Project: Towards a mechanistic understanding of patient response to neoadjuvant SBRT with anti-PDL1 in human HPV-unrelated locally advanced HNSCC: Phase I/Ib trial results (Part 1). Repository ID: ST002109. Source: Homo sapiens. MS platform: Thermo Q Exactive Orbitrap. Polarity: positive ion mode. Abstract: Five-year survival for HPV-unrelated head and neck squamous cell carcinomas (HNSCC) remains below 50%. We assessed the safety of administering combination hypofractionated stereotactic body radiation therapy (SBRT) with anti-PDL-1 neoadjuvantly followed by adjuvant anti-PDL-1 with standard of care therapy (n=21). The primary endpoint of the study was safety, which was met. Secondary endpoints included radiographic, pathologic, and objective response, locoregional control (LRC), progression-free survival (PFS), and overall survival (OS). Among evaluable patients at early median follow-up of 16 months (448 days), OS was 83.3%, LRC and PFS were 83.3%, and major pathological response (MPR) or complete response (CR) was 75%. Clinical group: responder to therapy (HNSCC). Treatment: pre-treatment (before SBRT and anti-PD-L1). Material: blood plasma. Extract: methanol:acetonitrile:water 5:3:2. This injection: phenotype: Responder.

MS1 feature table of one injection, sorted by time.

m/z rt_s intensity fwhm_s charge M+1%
357.066 246 3.4e4 5 - -
269.107 246 3.1e4 2 - -
171.006 247 4.5e4 9 - -
190.071 247 1.7e5 34 - -
144.043 247 5.8e4 19 - -
166.064 247 4.6e4 7 - -
170.118 247 3.4e4 4 - -
536.165 248 1.8e5 22 - -
128.107 248 1.7e5 34 - -
215.984 248 1.0e5 10 - -
185.023 248 6.5e4 24 - -
182.033 248 5.1e4 11 - -
138.480 248 4.7e4 6 - -
184.933 248 4.0e4 6 - -
115.017 248 3.2e4 2 - -
137.096 248 3.2e4 4 - -
171.102 248 3.2e4 8 - -
196.126 248 3.5e4 5 - -
344.013 249 3.4e4 3 - -
83.050 249 3.5e4 3 - -
118.032 249 3.1e4 2 - -
140.070 249 6.1e4 4 - -
142.123 250 6.9e4 15 - -
200.128 250 3.8e4 4 - -
199.975 250 1.4e5 5 - -
146.118 250 9.5e4 4 - -
201.976 250 3.7e4 4 - -
192.022 250 3.6e4 2 - -
194.081 250 3.5e4 8 - -
268.978 250 3.1e4 3 - -
129.074 250 2.8e4 3 - -
538.164 250 5.1e4 21 - -
115.095 250 4.6e4 29 - -
165.091 250 4.2e4 47 - -
184.003 250 4.0e4 5 - -
241.002 250 4.0e4 3 - -
297.242 250 3.6e4 3 - -
129.102 250 3.5e4 4 - -
142.991 250 3.5e4 8 - -
137.071 250 3.1e4 7 - -
149.071 251 7.7e4 21 - -
113.108 251 7.2e4 10 - -
332.206 251 4.4e4 7 - -
229.012 251 3.4e4 3 - -
142.961 251 3.2e4 2 - -
168.102 251 4.1e4 9 - -
185.117 251 3.1e4 9 - -
98.985 252 1.7e5 30 - -
242.982 252 1.3e5 35 - -
94.547 252 1.2e5 6 - -
140.070 252 8.1e4 5 - -
611.186 252 6.5e4 18 1 53
658.224 252 5.5e4 12 - -
196.154 252 4.9e4 6 - -
135.003 252 4.4e4 2 - -
236.149 252 3.9e4 2 - -
138.091 252 3.8e4 19 - -
150.077 252 3.7e4 9 - -
88.113 252 3.7e4 6 - -
180.102 252 3.6e4 4 - -
85.068 252 2.9e4 2 - -
129.055 252 1.8e5 42 - -
162.998 252 9.2e4 18 - -
190.993 252 7.6e4 22 - -
176.030 252 4.2e4 11 - -
510.185 252 3.9e4 8 - -
287.149 252 3.1e4 9 - -
196.097 252 2.8e4 4 - -
95.061 252 3.0e4 2 - -
197.992 254 3.6e4 18 - -
159.006 254 3.1e4 17 - -
268.978 254 2.7e4 4 - -
138.480 255 3.4e4 7 - -
97.065 255 2.5e4 7 - -
124.059 255 2.4e4 5 - -
166.050 255 2.4e4 3 - -
90.009 255 7.6e4 6 - -
143.981 255 4.0e4 3 - -
196.126 255 2.8e4 4 - -
357.066 255 2.9e4 15 - -
374.097 256 3.1e4 5 - -
73.066 256 2.5e4 3 - -
521.136 256 3.7e4 8 - -
188.100 256 3.0e4 23 - -
107.086 256 2.9e4 5 - -
183.102 256 2.8e4 4 - -
197.154 256 2.6e4 8 - -
143.154 256 2.2e4 5 - -
297.242 257 3.2e4 21 - -
391.108 257 2.6e4 6 - -
269.107 257 2.4e4 3 - -
309.131 257 2.4e4 4 - -
137.071 257 2.2e4 3 - -
197.117 257 2.2e4 3 - -
107.071 258 2.3e4 3 - -
200.128 258 1.8e4 2 - -
99.014 260 1.2e5 3 - -
381.986 260 2.9e4 5 - -
108.518 260 3.1e4 6 - -
153.998 260 2.7e4 5 - -
167.977 260 2.7e4 6 - -
207.985 260 2.6e4 4 - -
146.060 260 2.3e4 3 - -
176.030 261 3.2e4 38 - -
85.048 261 3.0e4 7 - -
88.113 261 2.9e4 3 - -
137.071 261 2.9e4 26 - -
196.154 261 2.7e4 7 - -
126.537 261 2.4e4 3 - -
128.062 261 3.0e4 5 - -
193.122 261 1.9e4 9 - -
129.074 261 2.9e4 6 - -
164.071 261 2.5e4 14 - -
521.137 262 2.9e4 7 - -
179.107 262 2.2e4 6 - -
129.102 263 2.4e4 4 - -
510.185 263 3.8e4 18 - -
342.015 263 3.4e4 20 - -
143.082 263 3.1e4 22 - -
612.185 263 3.0e4 5 - -
200.128 263 2.9e4 4 - -
349.017 263 2.8e4 5 - -
538.165 263 2.8e4 6 - -
174.128 263 2.6e4 32 - -
130.077 264 2.5e4 7 - -
170.118 265 2.9e4 22 - -
107.071 265 1.8e4 4 - -
236.998 265 2.0e4 4 - -
237.221 265 2.3e4 3 - -
137.133 265 2.0e4 3 - -
253.216 265 1.9e4 4 - -
207.985 266 2.4e4 4 - -
374.098 266 2.3e4 5 - -
204.967 266 2.1e4 3 - -
71.050 266 1.9e4 2 - -
201.972 267 2.2e4 4 - -
109.029 267 2.3e4 6 - -
99.014 267 9.4e4 3 - -
381.986 267 3.1e4 9 - -
287.149 267 2.8e4 13 - -
153.055 267 2.1e4 3 - -
281.247 267 2.0e4 2 - -
102.536 268 1.7e5 10 - -
75.101 268 2.9e4 16 - -
129.091 269 2.3e4 6 - -
214.123 269 2.3e4 4 - -
118.032 269 1.8e4 2 - -
99.014 269 9.6e4 20 - -
185.117 269 2.4e4 9 - -
108.056 269 2.3e4 4 - -
221.154 269 2.2e4 5 - -
199.133 269 2.2e4 6 - -
113.097 269 2.1e4 4 - -
71.050 270 2.3e4 6 - -
337.075 271 2.3e4 4 - -
521.118 271 2.0e4 2 - -
150.077 271 3.3e4 16 - -
357.066 271 3.0e4 2 - -
211.169 271 2.8e4 7 - -
391.108 271 2.8e4 25 - -
88.113 271 2.5e4 13 - -
349.018 271 2.5e4 2 - -
539.146 271 2.2e4 6 - -
429.089 271 2.2e4 5 - -
612.161 271 2.2e4 5 - -
137.133 271 2.1e4 3 - -
85.085 271 2.1e4 4 - -
207.033 271 2.0e4 3 - -
107.086 272 2.9e4 33 - -
595.135 272 2.4e4 4 - -
163.112 272 2.2e4 2 - -
521.137 273 2.6e4 5 - -
131.070 273 2.3e4 11 - -
171.076 273 1.8e4 2 - -
138.091 273 2.6e4 13 - -
196.126 274 2.6e4 41 - -
179.107 274 2.3e4 16 - -
447.099 275 2.5e4 27 - -
170.961 275 2.3e4 3 - -
141.102 275 2.3e4 3 - -
128.062 275 2.2e4 7 - -
133.927 275 2.1e4 5 - -
462.146 275 2.1e4 4 - -
118.034 275 2.0e4 3 - -
125.024 275 1.9e4 2 - -
163.965 275 2.1e4 5 - -
612.162 276 2.5e4 8 - -
113.096 276 2.4e4 8 - -
171.076 276 2.3e4 3 - -
200.201 277 2.3e4 7 - -
331.284 277 3.1e4 27 - -
133.101 277 2.7e4 40 - -
81.034 277 2.4e4 7 - -
211.169 277 2.2e4 11 - -
129.055 278 1.4e5 9 - -
107.071 278 2.3e4 20 - -
133.050 278 2.3e4 8 - -
381.986 278 2.2e4 5 - -
108.056 278 2.2e4 7 - -
269.247 278 2.0e4 5 - -
